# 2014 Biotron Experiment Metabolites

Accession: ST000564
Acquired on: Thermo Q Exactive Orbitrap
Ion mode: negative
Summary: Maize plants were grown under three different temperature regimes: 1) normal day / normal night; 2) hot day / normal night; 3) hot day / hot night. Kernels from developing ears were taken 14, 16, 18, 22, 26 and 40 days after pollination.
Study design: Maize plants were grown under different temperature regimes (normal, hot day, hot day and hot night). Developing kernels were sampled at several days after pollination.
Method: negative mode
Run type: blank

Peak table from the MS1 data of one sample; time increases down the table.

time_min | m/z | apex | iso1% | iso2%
6.05 | 112.972 | 2.6e4 | - | -
6.05 | 88.978 | 1.8e4 | - | -
6.07 | 113.018 | 2.3e4 | - | -
6.08 | 146.961 | 1.6e5 | - | -
6.08 | 111.009 | 2.6e4 | - | -
6.10 | 91.027 | 2.8e4 | - | -
6.11 | 96.960 | 1.7e5 | - | -
6.11 | 118.014 | 3.3e4 | - | -
6.13 | 90.981 | 3.1e4 | - | -
6.13 | 112.954 | 2.5e4 | - | -
6.14 | 318.870 | 1.7e4 | - | -
6.15 | 130.014 | 6.7e4 | - | -
6.15 | 292.950 | 1.5e4 | - | -
6.16 | 88.997 | 2.2e4 | - | -
6.16 | 88.978 | 2.1e4 | - | -
6.16 | 146.009 | 1.5e4 | - | -
6.16 | 302.899 | 2.8e4 | - | -
6.16 | 382.919 | 1.5e4 | - | -
6.17 | 96.960 | 1.7e5 | - | -
6.17 | 88.966 | 1.5e4 | - | -
6.17 | 88.003 | 1.4e5 | - | -
6.17 | 72.992 | 6.8e4 | - | -
6.17 | 132.030 | 2.4e4 | - | -
6.17 | 334.924 | 2.2e4 | - | -
6.18 | 91.026 | 2.9e4 | - | -
6.18 | 113.017 | 2.6e4 | - | -
6.18 | 171.041 | 1.6e4 | - | -
6.19 | 199.981 | 2.4e4 | - | -
6.20 | 103.040 | 1.6e4 | - | -
6.20 | 90.994 | 3.0e4 | - | -
6.20 | 112.972 | 2.8e4 | - | -
6.20 | 159.894 | 1.6e4 | - | -
6.21 | 96.960 | 1.9e5 | - | -
6.21 | 85.004 | 3.1e4 | - | -
6.21 | 333.914 | 1.9e4 | - | -
6.22 | 103.003 | 3.9e4 | - | -
6.22 | 234.369 | 1.8e4 | - | -
6.23 | 169.026 | 1.8e4 | - | -
6.23 | 100.004 | 1.7e5 | - | -
6.24 | 88.003 | 1.3e5 | - | -
6.24 | 112.982 | 4.5e4 | - | -
6.24 | 113.017 | 2.5e4 | - | -
6.24 | 148.025 | 2.5e4 | - | -
6.25 | 442.893 | 1.8e4 | - | -
6.26 | 324.907 | 1.5e4 | - | -
6.27 | 96.960 | 1.8e5 | - | -
6.27 | 91.013 | 3.9e4 | - | -
6.27 | 194.946 | 1.8e4 | - | -
6.29 | 302.899 | 2.7e4 | - | -
6.29 | 88.978 | 1.8e4 | - | -
6.29 | 75.008 | 8.9e4 | - | -
6.29 | 91.026 | 2.9e4 | - | -
6.30 | 100.004 | 1.4e5 | - | -
6.32 | 92.007 | 2.0e5 | - | -
6.33 | 265.927 | 1.6e4 | - | -
6.33 | 100.004 | 1.4e5 | - | -
6.33 | 75.008 | 9.0e4 | - | -
6.33 | 102.019 | 2.0e4 | - | -
6.35 | 333.914 | 1.6e4 | - | -
6.35 | 123.902 | 1.7e4 | - | -
6.36 | 155.991 | 4.5e4 | - | -
6.36 | 96.960 | 1.9e5 | - | -
6.36 | 113.017 | 2.6e4 | - | -
6.36 | 111.009 | 2.6e4 | - | -
6.36 | 310.857 | 1.6e4 | - | -
6.37 | 146.961 | 1.5e5 | - | -
6.38 | 191.932 | 4.2e4 | - | -
6.38 | 302.895 | 2.0e4 | - | -
6.39 | 92.007 | 1.8e5 | - | -
6.39 | 100.004 | 1.2e5 | - | -
6.39 | 200.986 | 2.7e4 | - | -
6.39 | 90.981 | 2.5e4 | - | -
6.39 | 129.031 | 1.9e4 | - | -
6.39 | 91.021 | 1.8e4 | - | -
6.41 | 91.012 | 4.3e4 | - | -
6.41 | 98.024 | 8.3e4 | - | -
6.42 | 112.982 | 5.7e4 | - | -
6.42 | 91.027 | 2.5e4 | - | -
6.42 | 112.955 | 2.3e4 | - | -
6.43 | 142.015 | 1.5e4 | - | -
6.44 | 123.020 | 2.4e4 | - | -
6.45 | 90.994 | 5.8e4 | - | -
6.45 | 147.939 | 1.8e4 | - | -
6.45 | 96.960 | 1.8e5 | - | -
6.46 | 91.026 | 2.9e4 | - | -
6.46 | 113.017 | 2.8e4 | - | -
6.46 | 111.009 | 2.2e4 | - | -
6.46 | 148.025 | 1.7e4 | - | -
6.49 | 91.013 | 4.2e4 | - | -
6.51 | 96.960 | 1.9e5 | - | -
6.51 | 135.020 | 1.8e4 | - | -
6.51 | 132.946 | 1.7e4 | - | -
6.51 | 234.369 | 1.5e4 | - | -
6.52 | 78.958 | 3.4e4 | - | -
6.52 | 111.008 | 2.3e4 | - | -
6.52 | 142.975 | 4.9e4 | - | -
6.52 | 145.942 | 1.5e4 | - | -
6.53 | 113.035 | 1.9e4 | - | -
6.54 | 100.004 | 1.6e5 | - | -
6.54 | 91.026 | 3.0e4 | - | -
